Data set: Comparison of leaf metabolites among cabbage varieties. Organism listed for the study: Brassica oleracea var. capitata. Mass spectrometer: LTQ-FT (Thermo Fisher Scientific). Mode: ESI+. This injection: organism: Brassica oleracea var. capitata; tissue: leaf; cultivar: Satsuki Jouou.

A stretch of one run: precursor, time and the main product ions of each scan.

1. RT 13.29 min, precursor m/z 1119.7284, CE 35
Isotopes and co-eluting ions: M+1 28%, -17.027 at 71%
{"peaks": [[1102.496, 100], [630.116, 60]]}

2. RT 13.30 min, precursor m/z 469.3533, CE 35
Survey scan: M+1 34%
{"peaks": [[451.136, 100], [425.143, 67], [427.713, 33], [251.106, 30], [404.986, 28], [437.018, 26], [245.021, 25], [342.322, 25], [437.948, 24], [293.240, 24], [271.055, 24], [420.783, 20], [326.680, 20], [289.303, 19], [275.935, 17], [410.095, 17], [340.293, 16], [307.108, 16]]}

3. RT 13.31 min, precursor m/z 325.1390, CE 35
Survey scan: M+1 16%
{"peaks": [[146.067, 100], [308.004, 68], [268.137, 54], [269.171, 39], [307.300, 32], [212.218, 2], [315.958, 1], [213.260, 1]]}

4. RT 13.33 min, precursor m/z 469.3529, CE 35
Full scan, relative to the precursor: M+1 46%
{"peaks": [[451.224, 100], [367.825, 64], [308.188, 60], [307.322, 48], [452.201, 37], [332.315, 35], [231.239, 33], [327.287, 31], [290.317, 31], [441.033, 28], [445.873, 27], [342.698, 26], [337.950, 25], [394.086, 19], [214.150, 17], [213.176, 17], [262.259, 16], [405.302, 15]]}

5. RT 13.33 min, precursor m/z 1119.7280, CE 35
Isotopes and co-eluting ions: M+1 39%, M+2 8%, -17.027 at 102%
{"peaks": [[753.583, 100], [821.260, 64], [1075.708, 12]]}

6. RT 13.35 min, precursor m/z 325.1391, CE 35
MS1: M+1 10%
{"peaks": [[146.116, 100], [307.795, 96], [268.152, 93], [269.139, 37], [306.665, 7], [212.227, 3], [278.889, 1], [282.050, 1], [305.110, 1]]}

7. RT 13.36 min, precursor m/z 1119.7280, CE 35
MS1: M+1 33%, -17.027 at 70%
{"peaks": [[1075.614, 100], [1077.917, 60]]}

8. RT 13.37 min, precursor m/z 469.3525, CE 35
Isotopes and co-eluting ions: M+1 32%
{"peaks": [[308.211, 100], [436.875, 53], [419.652, 48], [378.695, 42], [307.156, 40], [451.121, 34], [385.184, 27], [412.812, 27], [354.309, 25], [326.095, 22], [231.132, 21], [340.358, 20], [446.255, 20], [453.280, 17], [336.162, 15], [394.158, 13], [306.127, 12], [290.302, 11]]}

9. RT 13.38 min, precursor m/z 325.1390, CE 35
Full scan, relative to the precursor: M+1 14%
{"peaks": [[146.103, 100], [307.841, 94], [268.166, 37], [269.159, 25], [212.237, 2], [282.071, 1]]}

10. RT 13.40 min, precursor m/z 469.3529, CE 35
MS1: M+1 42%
{"peaks": [[460.105, 100], [307.091, 25], [354.146, 24], [342.862, 23], [328.184, 19], [388.934, 16], [230.944, 15], [395.135, 15], [308.155, 14], [310.164, 12], [407.155, 12], [215.013, 12], [305.966, 11], [249.125, 10], [403.198, 9], [371.272, 9], [197.901, 9], [408.220, 8]]}

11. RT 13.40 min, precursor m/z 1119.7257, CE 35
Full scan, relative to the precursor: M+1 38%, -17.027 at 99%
{"peaks": [[962.688, 100]]}

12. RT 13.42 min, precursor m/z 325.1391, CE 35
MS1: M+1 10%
{"peaks": [[146.129, 100], [307.861, 79], [268.191, 27], [269.283, 18], [306.895, 7], [306.138, 5], [305.244, 1]]}

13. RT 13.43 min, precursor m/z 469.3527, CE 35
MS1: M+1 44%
{"peaks": [[421.255, 100], [307.209, 78], [423.863, 78], [451.133, 50], [452.425, 39], [418.927, 34], [423.249, 29], [372.379, 29], [412.245, 28], [412.902, 27], [339.967, 24], [437.948, 22], [308.244, 22], [460.387, 20], [369.048, 19], [379.233, 19], [404.950, 17], [338.060, 17]]}

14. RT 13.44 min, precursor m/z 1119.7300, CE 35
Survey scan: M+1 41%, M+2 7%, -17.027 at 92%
{"peaks": [[1034.786, 100], [737.860, 25]]}

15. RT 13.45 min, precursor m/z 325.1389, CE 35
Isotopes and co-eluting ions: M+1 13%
{"peaks": [[146.053, 100], [307.829, 82], [268.231, 29], [269.294, 13], [306.928, 13], [305.681, 1]]}

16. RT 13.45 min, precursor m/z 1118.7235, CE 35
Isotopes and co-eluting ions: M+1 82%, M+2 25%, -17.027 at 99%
{"peaks": [[924.908, 100]]}

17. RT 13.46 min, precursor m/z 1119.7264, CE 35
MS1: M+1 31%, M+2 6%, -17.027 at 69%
{"peaks": [[1075.544, 100]]}

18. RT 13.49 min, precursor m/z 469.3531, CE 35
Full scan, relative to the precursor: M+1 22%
{"peaks": [[451.232, 100], [339.702, 48], [273.140, 43], [308.117, 41], [460.265, 31], [379.389, 21], [410.413, 20], [433.278, 19], [408.729, 18], [459.502, 17], [425.086, 17], [332.727, 17], [381.368, 16], [437.255, 14], [327.111, 14], [336.329, 12], [343.146, 10], [310.720, 10]]}

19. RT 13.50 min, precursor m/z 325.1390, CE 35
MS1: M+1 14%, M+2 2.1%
{"peaks": [[146.089, 100], [307.908, 74], [307.268, 21], [268.226, 20], [269.196, 12], [306.189, 4]]}

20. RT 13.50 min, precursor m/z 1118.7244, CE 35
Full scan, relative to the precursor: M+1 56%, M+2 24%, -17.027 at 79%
{"peaks": [[470.178, 100]]}

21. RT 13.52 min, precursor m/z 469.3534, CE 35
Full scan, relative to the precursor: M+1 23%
{"peaks": [[308.098, 100], [378.752, 46], [451.159, 37], [375.737, 23], [452.294, 23], [381.280, 21], [340.053, 20], [394.371, 20], [259.094, 16], [406.976, 13], [409.800, 13], [424.989, 12], [317.661, 12], [454.743, 11], [405.057, 11], [422.954, 11], [308.711, 10], [235.157, 10]]}

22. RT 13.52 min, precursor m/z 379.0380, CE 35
{"peaks": [[310.962, 100], [310.005, 32]]}

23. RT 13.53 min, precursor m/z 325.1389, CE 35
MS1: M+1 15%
{"peaks": [[146.114, 100], [307.903, 80], [268.166, 18], [269.235, 9], [307.146, 8]]}

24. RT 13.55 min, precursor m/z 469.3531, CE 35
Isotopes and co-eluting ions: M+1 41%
{"peaks": [[451.151, 100], [308.038, 74], [340.121, 67], [460.737, 45], [307.169, 42], [453.948, 32], [321.192, 26], [433.452, 23], [448.936, 21], [381.729, 18], [338.414, 17], [175.125, 17], [379.091, 15], [377.148, 14], [441.007, 13], [439.171, 12], [192.166, 12], [323.892, 11]]}

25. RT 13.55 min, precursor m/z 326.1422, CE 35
{"peaks": [[269.197, 100], [308.874, 68], [282.077, 55], [147.154, 52], [270.255, 40], [146.081, 34], [268.159, 31], [307.888, 19], [317.261, 6], [213.124, 6], [298.124, 6], [232.978, 4], [185.181, 4], [215.055, 4], [266.771, 4], [222.115, 3], [285.093, 3], [216.105, 3]]}

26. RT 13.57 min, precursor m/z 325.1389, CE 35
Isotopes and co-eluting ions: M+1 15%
{"peaks": [[146.103, 100], [307.860, 76], [307.148, 19], [268.167, 17], [269.294, 11], [306.121, 2]]}

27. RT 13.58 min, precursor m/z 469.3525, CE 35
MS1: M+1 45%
{"peaks": [[307.210, 100], [340.017, 69], [308.300, 56], [451.336, 43], [394.253, 27], [422.928, 24], [367.053, 22], [362.234, 21], [387.654, 20], [326.242, 19], [420.826, 18], [179.012, 17], [395.400, 16], [405.348, 15], [333.057, 12], [452.252, 11], [452.997, 11], [442.683, 11]]}

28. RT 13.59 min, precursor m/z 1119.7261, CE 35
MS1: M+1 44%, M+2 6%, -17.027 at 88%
{"peaks": [[1028.869, 100], [1086.828, 81], [1075.661, 48], [574.404, 35]]}

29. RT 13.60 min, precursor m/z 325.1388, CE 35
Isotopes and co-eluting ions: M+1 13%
{"peaks": [[146.187, 100], [307.857, 80], [268.165, 42], [269.163, 14], [307.131, 13]]}

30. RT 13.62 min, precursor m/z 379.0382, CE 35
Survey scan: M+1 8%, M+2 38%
{"peaks": [[310.986, 100], [310.004, 31]]}

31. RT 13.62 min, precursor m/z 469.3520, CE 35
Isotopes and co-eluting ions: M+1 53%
{"peaks": [[307.059, 100], [340.211, 47], [451.273, 35], [393.978, 16], [203.207, 15], [423.094, 14], [399.875, 13], [381.294, 12], [460.273, 11], [390.851, 11], [266.126, 10], [458.753, 10], [419.425, 8], [378.048, 7], [339.195, 7], [139.169, 6], [220.208, 6], [223.152, 6]]}

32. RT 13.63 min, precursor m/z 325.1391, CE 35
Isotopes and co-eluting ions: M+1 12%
{"peaks": [[146.117, 100], [307.756, 89], [268.190, 71], [269.199, 22], [306.675, 7], [212.116, 2], [305.736, 2]]}

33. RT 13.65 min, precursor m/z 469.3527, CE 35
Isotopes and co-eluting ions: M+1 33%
{"peaks": [[307.357, 100], [450.723, 21], [308.289, 17], [340.328, 16], [451.389, 15], [369.075, 14], [350.391, 13], [404.721, 12], [434.098, 12], [390.706, 12], [423.267, 12], [427.800, 10], [422.015, 9], [377.202, 8], [297.214, 8], [364.968, 8], [420.994, 8], [452.768, 8]]}

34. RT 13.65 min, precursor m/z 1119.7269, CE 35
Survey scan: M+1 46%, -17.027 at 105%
{"peaks": [[888.814, 100], [1101.001, 80]]}

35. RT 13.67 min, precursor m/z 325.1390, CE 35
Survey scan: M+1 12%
{"peaks": [[146.186, 100], [307.808, 81], [268.153, 19], [307.057, 10], [269.187, 10], [306.247, 3]]}

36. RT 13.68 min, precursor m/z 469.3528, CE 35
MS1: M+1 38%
{"peaks": [[451.204, 100], [460.129, 63], [307.158, 41], [289.310, 27], [422.908, 26], [282.694, 24], [412.262, 22], [409.903, 19], [439.288, 18], [413.459, 18], [454.944, 18], [268.309, 13], [428.011, 12], [227.992, 12], [324.284, 12], [452.546, 12], [301.040, 10], [223.264, 10]]}

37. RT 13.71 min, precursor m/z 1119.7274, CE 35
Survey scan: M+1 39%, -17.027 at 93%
{"peaks": [[621.566, 100], [753.731, 87], [857.328, 63], [871.678, 28]]}

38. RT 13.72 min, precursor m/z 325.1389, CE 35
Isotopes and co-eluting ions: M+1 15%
{"peaks": [[146.101, 100], [307.815, 88], [306.782, 5], [268.170, 5], [269.284, 2], [306.140, 2]]}

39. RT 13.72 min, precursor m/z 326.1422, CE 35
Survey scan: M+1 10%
{"peaks": [[308.955, 100], [147.057, 71], [146.036, 51], [308.032, 30], [269.239, 29], [281.967, 10], [268.139, 7], [270.193, 5], [306.677, 5], [317.197, 2], [212.221, 1], [228.143, 1]]}

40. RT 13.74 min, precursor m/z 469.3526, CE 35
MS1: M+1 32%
{"peaks": [[450.716, 100], [307.163, 92], [352.410, 75], [442.364, 52], [297.039, 52], [415.314, 48], [380.298, 45], [350.866, 44], [290.249, 40], [387.264, 37], [322.239, 28], [367.080, 28], [394.014, 27], [425.043, 26], [355.873, 25], [340.310, 24], [261.184, 20], [289.204, 19]]}

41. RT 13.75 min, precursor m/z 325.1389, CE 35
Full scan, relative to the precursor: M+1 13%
{"peaks": [[307.812, 100], [146.101, 98], [268.244, 3], [305.862, 2]]}

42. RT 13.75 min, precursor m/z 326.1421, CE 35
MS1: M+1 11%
{"peaks": [[309.036, 100], [147.134, 78], [269.278, 59], [146.098, 58], [308.222, 44], [268.275, 12], [282.089, 6], [212.259, 2], [233.093, 2], [252.196, 2], [213.204, 1]]}

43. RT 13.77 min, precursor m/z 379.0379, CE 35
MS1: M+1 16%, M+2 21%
{"peaks": [[310.976, 100], [309.993, 32]]}

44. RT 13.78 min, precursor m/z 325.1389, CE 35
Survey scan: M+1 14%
{"peaks": [[146.080, 100], [307.801, 92], [306.901, 10], [268.177, 7], [269.251, 4], [305.914, 2]]}

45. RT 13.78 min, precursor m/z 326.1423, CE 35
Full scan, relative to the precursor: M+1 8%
{"peaks": [[309.044, 100], [147.046, 92], [146.101, 64], [269.205, 59], [282.089, 44], [270.219, 24], [268.096, 15], [307.699, 14], [306.743, 2], [285.150, 2], [297.889, 2], [283.137, 2], [194.179, 2], [182.181, 2], [298.763, 2], [149.920, 2], [314.662, 2], [213.152, 2]]}

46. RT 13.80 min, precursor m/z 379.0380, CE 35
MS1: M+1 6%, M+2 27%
{"peaks": [[310.978, 100], [309.987, 33]]}

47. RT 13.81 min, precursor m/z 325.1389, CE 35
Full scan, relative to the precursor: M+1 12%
{"peaks": [[146.134, 100], [307.932, 83], [268.152, 21], [306.977, 16], [269.230, 14]]}

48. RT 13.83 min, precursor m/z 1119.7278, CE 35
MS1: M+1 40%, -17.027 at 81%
{"peaks": [[1083.643, 100], [1018.170, 72], [1091.526, 18], [712.073, 13]]}

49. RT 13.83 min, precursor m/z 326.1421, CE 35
{"peaks": [[269.194, 100], [282.128, 52], [147.181, 41], [270.254, 34], [146.138, 33], [309.194, 25], [268.276, 19], [284.863, 6], [228.234, 4], [215.133, 3], [233.167, 3], [251.206, 3], [290.170, 3], [307.301, 2], [212.953, 2], [241.114, 2], [211.235, 2], [293.792, 2]]}

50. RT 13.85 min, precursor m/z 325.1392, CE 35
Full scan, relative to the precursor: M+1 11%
{"peaks": [[146.125, 100], [307.844, 98], [268.208, 89], [269.219, 51], [212.139, 3], [281.791, 2], [213.182, 2], [278.962, 1], [293.312, 1]]}

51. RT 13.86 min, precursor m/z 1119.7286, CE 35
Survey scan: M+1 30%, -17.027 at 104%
{"peaks": [[1011.022, 100], [491.624, 68], [1044.956, 41]]}

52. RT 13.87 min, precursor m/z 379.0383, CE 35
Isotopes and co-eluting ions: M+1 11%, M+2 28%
{"peaks": [[310.943, 100], [309.963, 29]]}

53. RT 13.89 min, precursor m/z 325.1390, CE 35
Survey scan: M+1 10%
{"peaks": [[268.215, 100], [269.293, 80], [146.098, 21], [307.855, 17], [306.937, 7], [212.146, 4], [282.172, 3], [261.019, 2], [213.149, 2]]}

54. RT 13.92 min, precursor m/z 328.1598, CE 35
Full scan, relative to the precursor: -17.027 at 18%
{"peaks": [[166.042, 100], [310.714, 57], [118.100, 29], [149.112, 23], [148.083, 18], [284.100, 10], [103.138, 6], [294.989, 3], [282.034, 1]]}

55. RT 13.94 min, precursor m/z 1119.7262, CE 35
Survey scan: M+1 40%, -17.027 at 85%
{"peaks": [[1097.755, 100], [987.577, 54], [712.273, 44], [623.646, 25], [1101.582, 25], [986.837, 24], [644.346, 22], [1087.424, 15]]}

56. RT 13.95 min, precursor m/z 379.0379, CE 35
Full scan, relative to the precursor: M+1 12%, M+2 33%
{"peaks": [[310.997, 100], [310.015, 32]]}

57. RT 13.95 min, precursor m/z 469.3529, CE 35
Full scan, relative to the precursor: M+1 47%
{"peaks": [[306.945, 100], [451.218, 74], [335.231, 49], [433.073, 47], [402.723, 33], [298.010, 22], [405.111, 20], [291.293, 18], [314.311, 16], [395.208, 16], [425.282, 14], [250.040, 14], [289.014, 14], [427.413, 13], [431.505, 12], [350.158, 12], [333.079, 12], [284.081, 9]]}

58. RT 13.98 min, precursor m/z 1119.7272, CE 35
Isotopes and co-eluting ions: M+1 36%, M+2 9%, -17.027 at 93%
{"peaks": [[987.494, 100], [1089.465, 79], [986.405, 64], [1091.653, 55], [994.853, 54], [1065.315, 46], [625.575, 38], [429.312, 34], [411.187, 17], [654.941, 9]]}

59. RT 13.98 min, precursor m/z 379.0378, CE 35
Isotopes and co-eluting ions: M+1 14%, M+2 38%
{"peaks": [[310.957, 100], [310.050, 40]]}

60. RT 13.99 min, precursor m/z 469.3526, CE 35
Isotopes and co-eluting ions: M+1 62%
{"peaks": [[451.013, 100], [396.278, 54], [424.867, 32], [460.274, 27], [307.020, 26], [452.039, 20], [412.449, 20], [307.955, 20], [437.218, 18], [355.431, 17], [422.738, 16], [408.356, 15], [455.345, 14], [349.217, 14], [337.275, 14], [289.250, 14], [423.949, 13], [398.186, 12]]}

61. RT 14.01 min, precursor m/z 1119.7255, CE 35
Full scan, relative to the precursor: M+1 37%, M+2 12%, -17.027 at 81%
{"peaks": [[1018.618, 100], [693.132, 83], [601.394, 63], [889.360, 47], [477.346, 34], [626.344, 26]]}

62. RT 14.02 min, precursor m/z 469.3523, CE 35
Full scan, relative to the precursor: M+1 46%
{"peaks": [[450.901, 100], [424.976, 20], [288.050, 15], [423.164, 14], [412.375, 13], [348.893, 12], [427.816, 10], [339.992, 8], [421.159, 8], [261.049, 8], [354.901, 8], [459.812, 8], [328.702, 7], [322.052, 7], [421.965, 6], [251.232, 5], [304.903, 5], [293.965, 4]]}

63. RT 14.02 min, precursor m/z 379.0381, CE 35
{"peaks": [[310.999, 100], [309.991, 32]]}

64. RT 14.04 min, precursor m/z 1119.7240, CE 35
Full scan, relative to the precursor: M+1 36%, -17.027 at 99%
{"peaks": [[987.533, 100], [344.158, 47], [626.272, 37], [1075.475, 36], [969.331, 27], [712.660, 22], [1103.283, 19], [328.146, 14]]}

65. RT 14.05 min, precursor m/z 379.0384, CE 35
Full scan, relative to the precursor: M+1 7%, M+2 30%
{"peaks": [[310.976, 100], [309.995, 31]]}

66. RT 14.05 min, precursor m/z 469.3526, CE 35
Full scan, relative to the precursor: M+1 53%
{"peaks": [[450.887, 100], [148.194, 24], [395.400, 22], [396.734, 17], [385.844, 8], [340.980, 8], [430.021, 8], [282.932, 8], [452.064, 7], [396.131, 7], [231.283, 6], [414.764, 6], [321.254, 6], [289.208, 6], [457.787, 6], [248.230, 6], [437.140, 5], [381.293, 5]]}

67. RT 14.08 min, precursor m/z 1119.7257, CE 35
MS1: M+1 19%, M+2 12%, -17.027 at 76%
{"peaks": [[987.474, 100], [904.499, 21], [345.378, 20], [1101.272, 15], [690.155, 12], [1018.584, 9], [540.219, 6], [776.033, 6], [974.524, 5], [1065.403, 4]]}

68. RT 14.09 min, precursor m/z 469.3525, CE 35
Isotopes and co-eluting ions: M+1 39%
{"peaks": [[451.207, 100], [397.940, 30], [460.490, 30], [435.817, 24], [441.722, 19], [148.165, 16], [297.272, 15], [320.979, 13], [433.141, 13], [344.217, 13], [278.911, 11], [424.992, 10], [262.185, 7], [389.280, 7], [422.959, 6], [405.328, 6], [288.047, 6], [239.167, 6]]}

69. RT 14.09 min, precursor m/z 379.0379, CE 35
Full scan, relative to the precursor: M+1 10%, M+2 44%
{"peaks": [[310.921, 100], [309.933, 31]]}

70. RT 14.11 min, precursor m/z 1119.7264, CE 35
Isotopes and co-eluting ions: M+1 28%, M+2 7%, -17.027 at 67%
{"peaks": [[987.500, 100], [986.769, 49], [476.114, 47], [755.163, 41], [969.549, 38], [943.554, 37], [1018.670, 34], [712.089, 33], [773.315, 29], [1057.318, 28], [429.275, 26], [345.145, 24], [558.733, 20], [559.473, 16], [1065.623, 13], [905.413, 12], [329.304, 11]]}

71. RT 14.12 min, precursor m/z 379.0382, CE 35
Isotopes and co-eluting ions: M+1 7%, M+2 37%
{"peaks": [[310.967, 100], [310.019, 38]]}

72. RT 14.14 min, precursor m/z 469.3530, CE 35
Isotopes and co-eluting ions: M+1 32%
{"peaks": [[451.046, 100], [433.050, 59], [398.171, 52], [332.173, 41], [235.190, 37], [324.229, 26], [424.762, 24], [306.213, 23], [443.931, 23], [286.199, 20], [389.183, 20], [422.894, 20], [452.310, 20], [414.287, 18], [427.299, 18], [339.814, 17], [438.998, 17], [409.008, 16]]}

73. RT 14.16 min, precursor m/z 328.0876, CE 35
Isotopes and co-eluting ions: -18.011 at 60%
{"peaks": [[166.021, 100], [118.108, 33], [148.055, 16], [310.008, 8], [284.006, 7], [295.055, 2]]}

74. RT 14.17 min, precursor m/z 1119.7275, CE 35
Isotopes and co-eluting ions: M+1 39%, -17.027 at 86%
{"peaks": [[987.417, 100], [694.137, 42], [711.940, 42], [1088.119, 39], [583.498, 31], [757.987, 26], [1075.178, 18], [637.112, 15], [869.256, 15], [1091.772, 12], [943.433, 12], [969.459, 11], [1018.543, 11], [906.148, 10], [644.374, 9], [887.324, 9], [1013.864, 6], [773.279, 5]]}
